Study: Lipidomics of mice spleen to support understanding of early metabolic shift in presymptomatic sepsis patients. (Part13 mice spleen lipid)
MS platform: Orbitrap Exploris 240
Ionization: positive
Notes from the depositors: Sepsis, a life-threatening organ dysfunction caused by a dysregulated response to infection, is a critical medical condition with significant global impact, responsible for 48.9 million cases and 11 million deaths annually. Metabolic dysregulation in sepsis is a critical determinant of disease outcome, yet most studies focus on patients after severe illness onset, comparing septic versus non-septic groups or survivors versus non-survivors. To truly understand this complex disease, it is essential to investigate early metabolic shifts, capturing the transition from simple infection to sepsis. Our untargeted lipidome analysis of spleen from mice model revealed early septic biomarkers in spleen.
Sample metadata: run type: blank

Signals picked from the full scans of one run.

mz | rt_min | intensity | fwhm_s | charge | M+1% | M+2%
519.138 | 9.57 | 2.0e5 | 9 | - | - | -
864.318 | 9.57 | 1.9e5 | 8 | - | - | -
935.202 | 9.57 | 1.8e5 | 12 | - | - | -
684.203 | 9.57 | 1.7e5 | 11 | - | - | -
281.052 | 9.57 | 1.6e5 | 12 | - | - | -
850.251 | 9.58 | 2.2e6 | 3 | 1 | 76 | 63
702.214 | 9.58 | 1.7e6 | 3 | 1 | 62 | 37
741.195 | 9.58 | 1.5e6 | 8 | 1 | 59 | 46
777.233 | 9.58 | 1.4e6 | 3 | 1 | 58 | -
776.233 | 9.58 | 1.3e6 | 3 | - | - | -
628.195 | 9.58 | 1.1e6 | 3 | 1 | 43 | -
801.161 | 9.58 | 8.8e5 | 10 | - | - | -
819.178 | 9.58 | 8.6e5 | 8 | 1 | 82 | 43
802.162 | 9.58 | 7.6e5 | 10 | 1 | 71 | -
957.280 | 9.58 | 7.5e5 | 9 | 1 | 51 | -
819.199 | 9.58 | 5.4e5 | 5 | 1 | 77 | -
910.226 | 9.58 | 3.4e5 | 12 | 1 | 74 | 55
388.254 | 9.58 | 3.1e5 | 5 | - | - | -
909.234 | 9.58 | 3.0e5 | 9 | - | - | -
893.293 | 9.58 | 2.3e5 | 10 | - | - | -
1074.289 | 9.58 | 2.2e5 | 10 | 1 | 107 | -
503.107 | 9.58 | 2.2e5 | 7 | - | - | -
804.489 | 9.58 | 2.2e5 | 15 | - | - | -
514.395 | 9.58 | 2.2e5 | 6 | - | - | -
415.037 | 9.58 | 2.0e5 | 7 | - | - | -
452.395 | 9.58 | 1.7e5 | 56 | - | - | -
227.453 | 9.58 | 1.5e5 | 5 | - | - | -
327.201 | 9.58 | 1.4e5 | 14 | - | - | -
874.342 | 9.59 | 2.2e6 | 9 | 1 | 84 | -
955.283 | 9.59 | 1.4e6 | 8 | - | - | -
891.212 | 9.59 | 1.3e6 | 11 | - | - | -
203.086 | 9.59 | 6.1e5 | 8 | - | - | -
826.273 | 9.59 | 3.7e5 | 7 | - | - | -
744.193 | 9.59 | 3.4e5 | 8 | 1 | 67 | -
268.978 | 9.59 | 3.0e5 | 7 | - | - | -
760.462 | 9.59 | 2.5e5 | 8 | - | - | -
528.410 | 9.59 | 2.4e5 | 13 | - | - | -
356.071 | 9.59 | 2.2e5 | 7 | - | - | -
691.267 | 9.59 | 2.0e5 | 7 | - | - | -
227.449 | 9.59 | 2.0e5 | 10 | - | - | -
205.072 | 9.59 | 1.7e5 | 8 | - | - | -
373.099 | 9.59 | 1.7e5 | 12 | - | - | -
982.312 | 9.60 | 1.7e6 | 10 | 1 | 96 | 80
892.213 | 9.60 | 1.2e6 | 12 | 1 | 78 | -
1044.203 | 9.60 | 1.2e6 | 13 | - | - | -
438.379 | 9.60 | 2.8e5 | 24 | - | - | -
758.222 | 9.60 | 2.8e5 | 12 | - | - | -
242.121 | 9.60 | 1.9e5 | 54 | - | - | -
674.289 | 9.60 | 1.6e5 | 10 | - | - | -
968.296 | 9.61 | 6.5e5 | 12 | 1 | 83 | 67
933.203 | 9.61 | 6.4e5 | 10 | - | - | -
918.115 | 9.61 | 4.0e5 | 7 | - | - | -
804.160 | 9.61 | 3.4e5 | 12 | - | - | -
950.181 | 9.61 | 3.1e5 | 8 | 1 | 72 | -
745.261 | 9.61 | 2.6e5 | 13 | - | - | -
920.202 | 9.61 | 2.6e5 | 7 | 1 | 90 | -
759.225 | 9.61 | 2.4e5 | 10 | - | - | -
556.442 | 9.61 | 1.9e5 | 134 | - | - | -
820.496 | 9.61 | 1.7e5 | 3 | - | - | -
464.131 | 9.61 | 1.5e5 | 7 | - | - | -
954.282 | 9.62 | 1.6e6 | 10 | - | - | -
947.179 | 9.62 | 7.3e5 | 10 | 1 | 67 | -
597.224 | 9.62 | 1.7e5 | 10 | - | - | -
876.182 | 9.62 | 1.7e5 | 5 | - | - | -
966.229 | 9.62 | 1.4e5 | 5 | - | - | -
690.264 | 9.63 | 5.1e5 | 9 | - | - | -
936.305 | 9.63 | 4.4e5 | 9 | 1 | 90 | 85
288.922 | 9.63 | 3.4e5 | 133 | - | - | -
1056.331 | 9.63 | 2.4e5 | 7 | - | - | -
564.359 | 9.63 | 1.8e5 | 12 | - | - | -
522.204 | 9.63 | 1.5e5 | 17 | - | - | -
1045.205 | 9.65 | 1.2e6 | 13 | 1 | 95 | 58
1057.330 | 9.65 | 2.7e5 | 5 | 1 | 99 | -
418.880 | 9.65 | 1.5e5 | 10 | - | - | -
908.551 | 9.65 | 1.4e5 | 5 | - | - | -
1000.268 | 9.66 | 1.2e6 | 9 | 1 | 83 | 78
1124.840 | 9.66 | 1.8e5 | 10 | - | - | -
1100.266 | 9.67 | 3.9e5 | 14 | 1 | 95 | 101
572.437 | 9.67 | 1.8e5 | 12 | - | - | -
227.175 | 9.67 | 1.5e5 | 24 | - | - | -
1028.173 | 9.68 | 4.7e5 | 18 | 1 | 100 | 93
1160.232 | 9.79 | 7.1e5 | 10 | 1 | 106 | -
1147.219 | 9.79 | 2.5e5 | 9 | 1 | 96 | 67
1104.171 | 9.80 | 2.3e6 | 11 | 1 | 102 | 98
909.248 | 9.80 | 1.6e5 | 9 | - | - | -
1146.215 | 9.82 | 2.2e5 | 10 | - | - | -
496.421 | 9.82 | 1.7e5 | 134 | - | - | -
894.279 | 9.83 | 5.7e5 | 3 | - | - | -
1085.237 | 9.83 | 1.9e5 | 10 | - | - | -
1032.170 | 9.83 | 1.9e5 | 3 | - | - | -
361.366 | 9.83 | 1.4e5 | 47 | - | - | -
1132.201 | 9.84 | 5.3e5 | 11 | 1 | 92 | 91
864.250 | 9.84 | 2.6e5 | 7 | 1 | 50 | -
920.112 | 9.86 | 4.8e5 | 8 | - | - | -
910.201 | 9.86 | 3.7e5 | 10 | - | - | -
543.340 | 9.86 | 1.9e5 | 14 | - | - | -
841.214 | 9.86 | 1.8e5 | 10 | - | - | -
499.314 | 9.86 | 1.5e5 | 14 | - | - | -
953.304 | 9.86 | 1.5e5 | 11 | - | - | -
877.160 | 9.88 | 1.4e6 | 10 | 1 | 84 | 85
954.246 | 9.88 | 1.1e6 | 8 | 1 | 41 | -
482.493 | 9.88 | 2.2e5 | 10 | 1 | 36 | -
549.415 | 9.88 | 1.9e5 | 7 | - | - | -
810.602 | 9.88 | 1.9e5 | 10 | - | - | -
1195.219 | 9.88 | 1.5e5 | 12 | - | - | -
899.140 | 9.89 | 2.2e6 | 8 | 1 | 88 | 84
862.253 | 9.89 | 3.4e5 | 9 | - | - | -
491.308 | 9.89 | 1.7e5 | 5 | - | - | -
890.283 | 9.90 | 2.2e6 | 10 | 1 | 89 | 73
920.203 | 9.90 | 6.8e5 | 8 | - | - | -
203.086 | 9.90 | 4.8e5 | 5 | - | - | -
863.252 | 9.90 | 3.7e5 | 7 | - | - | -
895.072 | 9.90 | 3.5e5 | 9 | 1 | 82 | -
895.094 | 9.90 | 2.8e5 | 6 | 1 | 84 | -
382.317 | 9.90 | 1.5e5 | 8 | - | - | -
746.260 | 9.90 | 1.4e5 | 21 | - | - | -
202.078 | 9.91 | 2.2e6 | 9 | - | - | -
900.184 | 9.91 | 1.6e6 | 9 | 1 | 26 | -
921.204 | 9.91 | 6.4e5 | 8 | - | - | -
921.111 | 9.91 | 2.4e5 | 8 | - | - | -
956.247 | 9.91 | 1.5e5 | 10 | - | - | -
300.145 | 9.92 | 4.5e5 | 139 | - | - | -
614.484 | 9.92 | 1.8e5 | 25 | - | - | -
1089.248 | 9.92 | 1.7e5 | 9 | - | - | -
905.139 | 9.92 | 1.4e5 | 10 | - | - | -
908.199 | 9.93 | 4.4e5 | 8 | 1 | 80 | -
1196.220 | 9.93 | 1.8e5 | 12 | - | - | -
1194.221 | 9.93 | 1.5e5 | 7 | - | - | -
565.855 | 9.93 | 1.5e5 | 8 | - | - | -
522.204 | 9.93 | 1.5e5 | 31 | - | - | -
1073.236 | 9.94 | 4.7e5 | 11 | - | - | -
1075.230 | 9.94 | 2.8e5 | 12 | - | - | -
853.250 | 9.95 | 3.5e5 | 13 | 1 | 44 | -
379.014 | 9.95 | 1.7e5 | 5 | - | - | -
1087.251 | 9.96 | 2.4e5 | 10 | 1 | 100 | -
1065.134 | 9.96 | 1.5e5 | 9 | 1 | 93 | 101
1048.201 | 9.97 | 7.5e5 | 11 | 1 | 44 | 18
815.214 | 9.98 | 1.1e6 | 9 | - | - | -
816.215 | 9.98 | 9.1e5 | 9 | 1 | 77 | 46
1100.266 | 9.98 | 6.5e5 | 11 | 1 | 100 | 95
1072.233 | 9.98 | 4.2e5 | 13 | - | - | -
1074.233 | 9.98 | 3.9e5 | 10 | - | - | -
1086.245 | 10.00 | 2.5e5 | 13 | - | - | -
938.304 | 10.05 | 1.7e5 | 15 | 1 | 60 | -
936.304 | 10.06 | 2.1e5 | 20 | - | - | -
1058.313 | 10.08 | 3.8e5 | 10 | 1 | 102 | 88
937.305 | 10.08 | 2.1e5 | 16 | - | - | -
1080.813 | 10.08 | 1.9e5 | 9 | 1 | 71 | 24
1033.278 | 10.10 | 1.9e5 | 11 | 1 | 56 | -
1002.247 | 10.11 | 6.8e5 | 12 | 1 | 87 | 79
1046.290 | 10.13 | 1.5e5 | 13 | - | - | -
760.238 | 10.14 | 1.2e6 | 12 | 1 | 72 | 59
550.218 | 10.16 | 1.8e5 | 9 | - | - | -
929.251 | 10.17 | 1.7e5 | 10 | 1 | 51 | -
1010.254 | 10.18 | 2.3e5 | 7 | - | - | -
998.248 | 10.18 | 2.1e5 | 9 | 1 | 100 | -
1040.300 | 10.19 | 1.7e6 | 10 | 1 | 91 | 92
1011.253 | 10.19 | 3.1e5 | 9 | - | - | -
1001.259 | 10.19 | 1.6e5 | 11 | - | - | -
990.189 | 10.21 | 6.4e5 | 9 | - | - | -
989.187 | 10.21 | 5.7e5 | 8 | - | - | -
1005.167 | 10.22 | 1.5e6 | 10 | 1 | 90 | 89
1026.284 | 10.22 | 1.4e6 | 9 | 1 | 95 | 91
991.186 | 10.22 | 6.9e5 | 9 | 1 | 62 | 39
967.211 | 10.22 | 3.5e5 | 9 | 1 | 86 | 83
1000.254 | 10.23 | 2.4e5 | 11 | - | - | -
1071.219 | 10.31 | 1.6e5 | 7 | - | - | -
1104.264 | 10.33 | 1.1e6 | 10 | 1 | 46 | 22
1086.249 | 10.34 | 5.1e5 | 11 | - | - | -
1088.250 | 10.34 | 4.0e5 | 11 | 1 | 66 | 42
1073.235 | 10.35 | 1.4e6 | 11 | 1 | 80 | 52
1072.234 | 10.35 | 1.2e6 | 11 | - | - | -
728.229 | 10.35 | 9.8e5 | 11 | 1 | 69 | 52
1066.134 | 10.36 | 1.6e5 | 11 | 1 | 81 | 66
1087.251 | 10.37 | 4.9e5 | 11 | - | - | -
731.228 | 10.37 | 2.3e5 | 9 | 1 | 46 | -
686.440 | 10.37 | 1.5e5 | 14 | - | - | -
817.300 | 10.41 | 2.6e5 | 3 | - | - | -
956.280 | 10.41 | 1.7e5 | 3 | - | - | -
1147.218 | 10.42 | 1.9e5 | 3 | - | - | -
891.216 | 10.42 | 1.5e5 | 3 | 1 | 86 | 96
802.284 | 10.43 | 1.4e6 | 8 | - | - | -
803.287 | 10.45 | 1.2e6 | 7 | 1 | 80 | 38
1132.200 | 10.45 | 3.5e5 | 5 | 1 | 87 | -
881.263 | 10.45 | 2.7e5 | 3 | - | - | -
512.416 | 10.45 | 2.5e5 | 137 | - | - | -
760.237 | 10.46 | 1.1e6 | 17 | - | - | -
867.248 | 10.46 | 7.2e5 | 7 | - | - | -
983.313 | 10.47 | 8.1e5 | 3 | - | - | -
928.251 | 10.47 | 7.5e5 | 8 | - | - | -
848.236 | 10.47 | 4.3e5 | 5 | - | - | -
1104.171 | 10.48 | 1.5e6 | 10 | 1 | 106 | 101
1161.233 | 10.48 | 1.4e6 | 7 | 1 | 78 | 52
1160.233 | 10.48 | 1.0e6 | 11 | - | - | -
839.173 | 10.49 | 2.0e6 | 10 | 1 | 80 | 69
860.236 | 10.49 | 9.1e5 | 9 | - | - | -
891.283 | 10.50 | 2.0e6 | 8 | 1 | 62 | 41
890.282 | 10.50 | 2.0e6 | 10 | - | - | -
842.174 | 10.50 | 1.3e6 | 7 | - | - | -
982.313 | 10.50 | 6.1e5 | 6 | - | - | -
